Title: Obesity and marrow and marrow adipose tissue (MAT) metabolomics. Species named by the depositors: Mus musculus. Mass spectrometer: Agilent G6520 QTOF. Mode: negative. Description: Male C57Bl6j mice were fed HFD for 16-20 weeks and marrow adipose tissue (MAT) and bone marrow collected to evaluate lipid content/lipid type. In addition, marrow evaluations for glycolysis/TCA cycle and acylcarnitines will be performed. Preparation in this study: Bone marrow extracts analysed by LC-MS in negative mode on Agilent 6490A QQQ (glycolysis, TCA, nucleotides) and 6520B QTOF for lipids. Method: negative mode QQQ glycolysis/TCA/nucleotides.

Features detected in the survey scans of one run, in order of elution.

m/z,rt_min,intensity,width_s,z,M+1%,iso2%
878.436,6.44,1.5e3,10,-,-,-
1141.259,6.44,1.4e3,6,-,-,-
262.978,6.44,1.4e3,9,-,-,-
1025.309,6.44,1.4e3,14,-,-,-
1170.246,6.44,1.2e3,23,-,-,-
320.941,6.45,2.4e3,44,-,-,-
484.671,6.45,2.3e3,68,-,-,-
600.592,6.45,2.2e3,58,-,-,-
540.637,6.45,2.1e3,65,-,-,-
1199.228,6.45,1.3e3,34,-,-,-
993.390,6.45,1.2e3,27,-,-,-
1124.898,6.45,1.1e3,8,-,-,-
118.971,6.47,3.4e3,57,-,-,-
1113.267,6.47,2.1e3,16,-,-,-
1082.326,6.47,2.1e3,10,-,-,-
1140.327,6.47,2.0e3,38,-,-,-
612.730,6.47,2.0e3,70,-,-,-
1119.214,6.47,1.9e3,20,-,-,-
994.373,6.47,1.8e3,36,-,-,-
556.768,6.47,1.8e3,68,-,-,-
590.599,6.47,1.7e3,11,-,-,-
702.582,6.47,1.5e3,43,-,-,-
598.596,6.47,1.5e3,47,-,-,-
658.556,6.47,1.3e3,23,-,-,-
664.559,6.47,1.3e3,28,-,-,-
588.617,6.47,1.2e3,16,-,-,-
731.565,6.49,1.8e3,26,-,-,-
790.594,6.49,1.6e3,46,-,-,-
201.054,6.49,1.4e3,8,-,-,-
380.898,6.49,1.4e3,11,-,-,-
848.489,6.49,1.3e3,14,-,-,-
422.727,6.49,1.3e3,5,-,-,-
965.387,6.49,1.3e3,20,-,-,-
866.547,6.49,1.0e3,15,-,-,-
554.771,6.50,2.7e3,74,-,-,-
249.034,6.50,2.4e3,7,-,-,-
879.432,6.50,2.2e3,11,-,-,-
819.500,6.50,1.9e3,37,-,-,-
730.617,6.50,1.8e3,12,-,-,-
1136.358,6.50,1.7e3,46,-,-,-
1172.220,6.50,1.7e3,20,-,-,-
434.725,6.50,1.6e3,60,-,-,-
1173.203,6.50,1.5e3,12,-,-,-
675.591,6.50,1.3e3,9,-,-,-
1151.176,6.50,1.1e3,6,-,-,-
784.475,6.50,1.0e3,16,-,-,-
822.428,6.52,4.1e3,11,-,-,-
248.840,6.52,3.9e3,74,-,-,-
552.774,6.52,2.8e3,77,-,-,-
1115.238,6.52,2.6e3,20,-,-,-
788.601,6.52,2.1e3,49,-,-,-
996.343,6.52,2.1e3,19,-,-,-
1078.397,6.52,2.0e3,37,-,-,-
1055.289,6.52,1.9e3,20,-,-,-
1082.338,6.52,1.9e3,31,-,-,-
1054.309,6.52,1.7e3,8,-,-,-
428.708,6.52,1.6e3,52,-,-,-
1171.236,6.52,1.5e3,14,-,-,-
1025.326,6.52,1.4e3,23,-,-,-
732.634,6.52,1.4e3,24,-,-,-
306.802,6.52,1.3e3,16,-,-,-
488.677,6.52,1.2e3,19,-,-,-
664.561,6.52,1.2e3,19,-,-,-
701.597,6.52,1.1e3,17,-,-,-
440.854,6.52,1.0e3,49,-,-,-
1179.170,6.52,1.0e3,13,-,-,-
904.521,6.54,2.8e3,53,-,-,-
997.325,6.54,2.6e3,24,-,-,-
820.480,6.54,2.5e3,23,-,-,-
733.555,6.54,2.4e3,26,-,-,-
308.797,6.54,2.1e3,69,-,-,-
492.817,6.54,1.8e3,71,-,-,-
908.506,6.54,1.7e3,28,-,-,-
878.450,6.54,1.7e3,32,-,-,-
614.726,6.54,1.6e3,72,-,-,-
1053.334,6.54,1.5e3,19,-,-,-
673.603,6.54,1.4e3,15,-,-,-
784.609,6.54,1.2e3,42,-,-,-
168.973,6.54,1.2e3,13,-,-,-
907.437,6.55,1.9e3,24,-,-,-
1080.385,6.55,1.8e3,48,-,-,-
498.810,6.55,1.5e3,72,-,-,-
161.003,6.55,1.2e3,48,-,-,-
936.413,6.55,1.2e3,34,-,-,-
1124.879,6.55,1.2e3,8,-,-,-
1134.359,6.55,1.1e3,38,-,-,-
906.504,6.57,2.6e3,48,-,-,-
438.854,6.57,2.2e3,76,-,-,-
670.688,6.57,2.1e3,70,-,-,-
482.676,6.57,2.1e3,67,-,-,-
703.581,6.57,1.9e3,27,-,-,-
1112.259,6.57,1.7e3,11,-,-,-
1054.298,6.57,1.6e3,9,-,-,-
1020.436,6.57,1.5e3,24,-,-,-
1108.241,6.57,1.2e3,20,-,-,-
1143.554,6.57,1.2e3,22,-,-,-
1085.251,6.59,3.2e3,23,-,-,-
672.682,6.59,1.8e3,56,-,-,-
1111.301,6.59,1.6e3,48,-,-,-
900.529,6.59,1.6e3,43,-,-,-
366.756,6.59,1.6e3,60,-,-,-
848.431,6.59,1.5e3,9,-,-,-
588.593,6.59,1.5e3,6,-,-,-
708.502,6.59,1.4e3,18,-,-,-
962.477,6.59,1.4e3,24,-,-,-
1008.293,6.59,1.2e3,30,-,-,-
829.402,6.59,1.0e3,10,-,-,-
494.815,6.60,3.3e3,76,-,-,-
426.712,6.60,2.3e3,66,-,-,-
728.646,6.60,2.1e3,41,-,-,-
1138.351,6.60,2.0e3,47,-,-,-
846.551,6.60,1.7e3,23,-,-,-
704.572,6.60,1.7e3,47,-,-,-
705.495,6.60,1.4e3,16,-,-,-
310.794,6.60,1.4e3,69,-,-,-
1024.424,6.60,1.4e3,31,-,-,-
818.503,6.60,1.4e3,30,-,-,-
1081.321,6.60,1.4e3,38,-,-,-
844.566,6.60,1.4e3,48,-,-,-
848.554,6.60,1.4e3,24,-,-,-
964.332,6.60,1.4e3,15,-,-,-
1141.237,6.60,1.3e3,6,-,-,-
1076.401,6.60,1.3e3,46,-,-,-
964.469,6.60,1.2e3,23,-,-,-
616.723,6.60,1.1e3,12,-,-,-
496.813,6.62,2.6e3,75,-,-,-
902.525,6.62,2.2e3,50,-,-,-
995.370,6.62,2.1e3,37,-,-,-
786.606,6.62,1.9e3,57,-,-,-
201.049,6.62,1.4e3,22,-,-,-
937.365,6.62,1.4e3,10,-,-,-
726.649,6.62,1.3e3,60,-,-,-
1124.900,6.62,1.3e3,6,-,-,-
936.399,6.62,1.2e3,13,-,-,-
1052.335,6.62,1.1e3,37,-,-,-
147.066,6.62,1.1e3,64,-,-,-
967.329,6.64,2.7e3,17,-,-,-
821.445,6.64,2.6e3,16,-,-,-
1198.264,6.64,1.3e3,36,-,-,-
1110.283,6.64,1.3e3,20,-,-,-
937.377,6.64,1.3e3,9,-,-,-
1053.317,6.64,1.3e3,13,-,-,-
1022.428,6.64,1.2e3,21,-,-,-
673.594,6.64,1.1e3,16,-,-,-
1142.240,6.65,2.5e3,12,-,-,-
820.466,6.65,2.1e3,11,-,-,-
1083.299,6.65,1.9e3,37,-,-,-
602.588,6.65,1.9e3,61,-,-,-
1171.220,6.65,1.4e3,17,-,-,-
193.007,6.65,1.3e3,19,-,-,-
214.839,6.65,1.1e3,19,-,-,-
1009.608,6.65,1.1e3,12,-,-,-
1103.592,6.65,1.0e3,7,-,-,-
1151.192,6.65,1.0e3,7,-,-,-
791.459,6.67,2.2e3,22,-,-,-
945.321,6.67,1.5e3,26,-,-,-
1142.900,6.67,1.0e3,14,-,-,-
1105.568,6.69,1.5e3,19,-,-,-
732.639,6.69,1.4e3,6,-,-,-
306.800,6.69,1.4e3,36,-,-,-
658.544,6.69,1.2e3,27,-,-,-
261.058,6.70,1.5e3,40,-,-,-
119.038,6.70,1.4e3,16,-,-,-
1104.250,6.70,1.3e3,15,-,-,-
1128.863,6.70,1.1e3,7,-,-,-
422.718,6.70,1.0e3,10,-,-,-
996.325,6.72,1.9e3,4,-,-,-
1125.556,6.72,1.5e3,24,-,-,-
193.007,6.72,1.3e3,21,-,-,-
214.024,6.72,1.2e3,12,-,-,-
248.046,6.72,1.0e3,5,-,-,-
623.553,6.74,1.5e3,9,-,-,-
465.308,6.74,1.0e3,18,-,-,-
604.588,6.75,1.3e3,20,-,-,-
789.484,6.75,1.1e3,9,-,-,-
774.455,6.77,1.5e3,29,-,-,-
372.769,6.77,1.0e3,6,-,-,-
132.922,6.79,2.2e3,101,-,-,-
1185.492,6.79,1.1e3,43,-,-,-
819.487,6.80,1.2e3,11,-,-,-
848.410,6.82,1.7e3,9,1,72,-
1083.272,6.82,1.5e3,7,-,-,-
1174.167,6.84,3.0e3,64,-,-,-
733.486,6.84,2.4e3,13,-,-,-
1033.259,6.84,1.9e3,57,-,-,-
918.338,6.84,1.7e3,55,-,-,-
710.490,6.84,1.2e3,38,-,-,-
1142.208,6.85,3.3e3,17,-,-,-
464.306,6.85,2.8e3,35,-,-,-
1177.160,6.85,2.3e3,55,-,-,-
770.447,6.85,2.2e3,59,-,-,-
189.037,6.85,1.8e3,45,-,-,-
1127.538,6.85,1.8e3,23,-,-,-
995.331,6.85,1.2e3,6,-,-,-
269.981,6.85,1.1e3,8,-,-,-
1009.622,6.85,1.0e3,10,-,-,-
1123.194,6.85,1.0e3,40,-,-,-
561.773,6.85,1.0e3,26,-,-,-
821.416,6.87,3.8e3,48,-,-,-
791.444,6.87,3.0e3,41,-,-,-
1150.176,6.87,2.9e3,54,-,-,-
707.493,6.87,2.6e3,61,-,-,-
742.463,6.87,2.3e3,60,-,-,-
1084.895,6.87,1.4e3,53,-,-,-
1046.248,6.87,1.2e3,37,-,-,-
911.679,6.87,1.0e3,43,-,-,-
204.069,6.88,3.7e3,42,-,-,-
1171.172,6.88,1.3e3,37,-,-,-
1143.521,6.88,1.2e3,38,-,-,-
261.061,6.88,1.1e3,14,-,-,-
1153.183,6.88,1.1e3,17,-,-,-
503.816,6.88,1.0e3,12,-,-,-
732.479,6.90,4.4e3,66,-,-,-
1143.192,6.90,4.1e3,61,-,-,-
1031.261,6.90,3.8e3,57,-,-,-
967.312,6.90,3.1e3,44,-,-,-
1092.217,6.90,2.7e3,59,1,44,58
709.490,6.90,1.8e3,54,-,-,-
1089.552,6.90,1.7e3,49,-,-,-
1108.878,6.90,1.6e3,54,-,-,-
827.406,6.92,4.2e3,60,1,61,-
1084.233,6.92,4.1e3,46,1,95,-
1120.202,6.92,2.4e3,66,1,65,58
684.503,6.92,2.3e3,61,-,-,-
820.425,6.92,2.1e3,7,-,-,-
1048.249,6.92,1.5e3,41,-,-,-
1022.285,6.92,1.3e3,23,-,-,-
1183.503,6.92,1.0e3,21,-,-,-
621.324,6.92,1.0e3,53,-,-,-
1091.549,6.92,1.0e3,42,-,-,-
1056.251,6.93,4.3e3,57,-,-,-
96.923,6.93,4.0e3,74,-,-,-
916.341,6.93,3.7e3,56,-,-,-
590.577,6.93,3.6e3,56,-,-,-
1061.240,6.93,2.9e3,49,1,69,-
1003.281,6.93,2.6e3,55,-,-,-
1113.216,6.93,2.5e3,42,-,-,-
788.440,6.93,2.1e3,39,-,-,-
1105.549,6.93,1.9e3,43,-,-,-
1144.853,6.93,1.8e3,44,-,-,-
1127.528,6.93,1.8e3,31,-,-,-
890.360,6.93,1.4e3,47,-,-,-
1147.512,6.93,1.4e3,49,-,-,-
771.442,6.93,1.2e3,47,-,-,-
1165.506,6.93,1.1e3,36,-,-,-
730.481,6.93,1.1e3,30,-,-,-
1024.273,6.95,4.5e3,62,-,-,-
973.301,6.95,3.8e3,62,-,-,-
879.376,6.95,3.0e3,41,-,-,-
1087.556,6.95,2.6e3,49,-,-,-
937.334,6.95,1.9e3,32,-,-,-
132.014,6.95,1.8e3,67,-,-,-
1109.542,6.95,1.6e3,44,-,-,-
1151.178,6.95,1.5e3,34,-,-,-
1065.574,6.95,1.4e3,48,-,-,-
511.295,6.95,1.1e3,15,-,-,-
906.357,6.95,1.1e3,31,-,-,-
624.547,6.97,4.5e3,57,-,-,-
938.333,6.97,3.2e3,48,-,-,-
1175.164,6.97,2.9e3,61,1,88,-
733.476,6.97,2.8e3,58,-,-,-
1085.560,6.97,2.1e3,49,-,-,-
1066.905,6.97,2.1e3,46,-,-,-
1054.251,6.97,2.0e3,36,-,-,-
672.523,6.97,1.7e3,44,-,-,-
1178.160,6.97,1.7e3,65,-,-,-
261.058,6.97,1.4e3,19,-,-,-
1090.880,6.97,1.2e3,35,-,-,-
1170.169,6.97,1.1e3,24,-,-,-
1047.590,6.97,1.0e3,19,-,-,-
1118.201,6.98,3.9e3,62,1,80,-
589.576,6.98,3.3e3,59,-,-,-
944.322,6.98,3.3e3,52,-,-,-
886.364,6.98,3.0e3,62,-,-,-
996.294,6.98,2.9e3,41,-,-,-
1107.545,6.98,2.2e3,52,-,-,-
1004.281,6.98,1.8e3,62,-,-,-
1006.282,6.98,1.3e3,55,-,-,-
946.321,6.98,1.3e3,59,-,-,-
1164.176,6.98,1.3e3,33,-,-,-
907.364,6.98,1.2e3,8,-,-,-
1064.907,6.98,1.1e3,27,-,-,-
592.573,7.00,2.4e3,49,-,-,-
1025.274,7.00,2.3e3,47,-,-,-
1126.200,7.00,2.3e3,50,-,-,-
645.539,7.00,2.3e3,63,-,-,-
1106.881,7.00,2.2e3,47,-,-,-
741.465,7.00,1.3e3,50,-,-,-
859.382,7.00,1.1e3,47,-,-,-
1050.254,7.00,1.1e3,26,-,-,-
1048.920,7.00,1.1e3,48,-,-,-
1148.844,7.00,1.0e3,29,-,-,-
1008.946,7.00,1.0e3,44,-,-,-
911.014,7.00,1.0e3,13,2,125,-
908.357,7.02,4.0e3,50,-,-,-
1086.891,7.02,2.8e3,50,-,-,-
1068.237,7.02,2.4e3,43,-,-,-
1068.902,7.02,2.1e3,47,-,-,-
1125.535,7.02,2.0e3,46,-,-,-
820.416,7.02,1.9e3,29,-,-,-
849.396,7.02,1.8e3,36,-,-,-
1184.160,7.02,1.6e3,56,-,-,-
1128.195,7.02,1.6e3,41,-,-,-
1063.237,7.02,1.3e3,55,-,-,-
997.295,7.03,4.0e3,62,-,-,-
976.296,7.03,2.9e3,62,-,-,-
1106.217,7.03,2.4e3,45,-,-,-
1067.573,7.03,2.1e3,53,-,-,-
887.364,7.03,1.9e3,63,-,-,-
626.544,7.03,1.7e3,52,-,-,-
1082.235,7.03,1.4e3,30,-,-,-
917.342,7.03,1.4e3,44,-,-,-
1186.159,7.03,1.3e3,44,-,-,-
1128.869,7.03,1.2e3,29,-,-,-
675.518,7.05,4.5e3,52,-,-,-
909.352,7.05,4.1e3,39,-,-,-
802.418,7.05,3.3e3,56,-,-,-
1055.254,7.05,2.9e3,52,-,-,-
706.495,7.05,2.5e3,51,-,-,-
588.579,7.05,2.5e3,48,-,-,-
848.397,7.05,2.1e3,49,-,-,-
1088.883,7.05,2.0e3,52,-,-,-
1069.569,7.05,1.8e3,47,-,-,-
1145.514,7.05,1.7e3,37,-,-,-
269.983,7.05,1.6e3,24,-,-,-
1070.235,7.05,1.5e3,43,-,-,-
1005.277,7.05,1.4e3,56,-,-,-
1179.157,7.05,1.3e3,49,-,-,-
761.457,7.05,1.2e3,47,-,-,-
704.496,7.05,1.1e3,10,-,-,-
1166.172,7.05,1.0e3,32,-,-,-
591.573,7.07,3.4e3,57,-,-,-
614.563,7.07,2.4e3,60,-,-,-
1066.239,7.07,2.4e3,43,-,-,-
134.917,7.07,2.0e3,11,-,-,-
1083.231,7.07,1.7e3,28,-,-,-
829.402,7.07,1.6e3,30,-,-,-
1128.854,7.07,1.4e3,27,-,-,-
744.459,7.07,1.1e3,59,-,-,-
834.401,7.07,1.1e3,20,-,-,-
1009.612,7.07,1.1e3,26,-,-,-
621.731,7.07,1.0e3,25,-,-,-
1114.216,7.08,4.4e3,63,-,-,-
1149.179,7.08,3.1e3,58,-,-,-
762.456,7.08,2.8e3,50,-,-,-
857.384,7.08,2.7e3,60,-,-,-
1173.168,7.08,2.6e3,49,-,-,-
945.322,7.08,2.0e3,49,-,-,-
705.496,7.08,2.0e3,36,-,-,-
995.294,7.08,1.4e3,25,-,-,-
1126.864,7.10,2.0e3,44,-,-,-
450.669,7.10,1.8e3,61,-,-,-
129.047,7.10,1.7e3,27,-,-,-
1008.280,7.10,1.6e3,48,-,-,-
1180.159,7.10,1.2e3,34,-,-,-
1129.528,7.10,1.1e3,41,-,-,-
249.039,7.12,2.6e3,12,-,-,-
390.713,7.12,2.1e3,60,-,-,-
1124.871,7.12,1.7e3,46,-,-,-
964.316,7.12,1.7e3,44,-,-,-
1146.847,7.12,1.6e3,48,-,-,-
1110.210,7.12,1.1e3,28,1,70,-
686.499,7.12,1.1e3,23,-,-,-
1172.167,7.13,2.0e3,39,-,-,-
1036.252,7.13,1.8e3,53,-,-,-
593.571,7.13,1.4e3,43,-,-,-
1070.899,7.13,1.1e3,43,-,-,-
1124.207,7.15,2.0e3,57,-,-,-
1010.279,7.15,1.4e3,49,-,-,-
214.839,7.15,1.3e3,44,-,-,-
1104.221,7.15,1.1e3,28,-,-,-
907.353,7.15,1.0e3,18,-,-,-
617.557,7.17,4.0e3,55,-,-,-
769.445,7.17,3.2e3,58,-,-,-
1108.213,7.17,2.1e3,45,-,-,-
1152.173,7.17,1.7e3,64,-,-,-
977.294,7.17,1.1e3,35,-,-,-
1034.254,7.18,4.1e3,52,1,29,-
508.628,7.18,3.6e3,56,-,-,-
462.182,7.18,1.5e3,36,-,-,-
587.580,7.18,1.4e3,51,-,-,-
188.071,7.18,1.4e3,32,-,-,-
1091.221,7.20,2.5e3,65,-,-,-
708.491,7.20,2.4e3,45,-,-,-
1104.888,7.20,1.7e3,42,-,-,-
1022.273,7.20,1.5e3,41,-,-,-
830.405,7.20,1.2e3,47,-,-,-
156.880,7.20,1.1e3,29,-,-,-
980.286,7.20,1.0e3,18,-,-,-
806.410,7.22,1.1e3,46,-,-,-
920.336,7.22,1.0e3,37,-,-,-
329.097,7.22,1.0e3,18,-,-,-
453.789,7.22,1.0e3,14,-,-,-
568.585,7.23,1.9e3,48,-,-,-
892.359,7.23,1.3e3,40,-,-,-
134.914,7.23,1.3e3,20,-,-,-
561.780,7.23,1.1e3,12,-,-,-
129.044,7.25,2.1e3,16,-,-,-
804.416,7.25,1.6e3,61,-,-,-
808.406,7.25,1.3e3,48,-,-,-
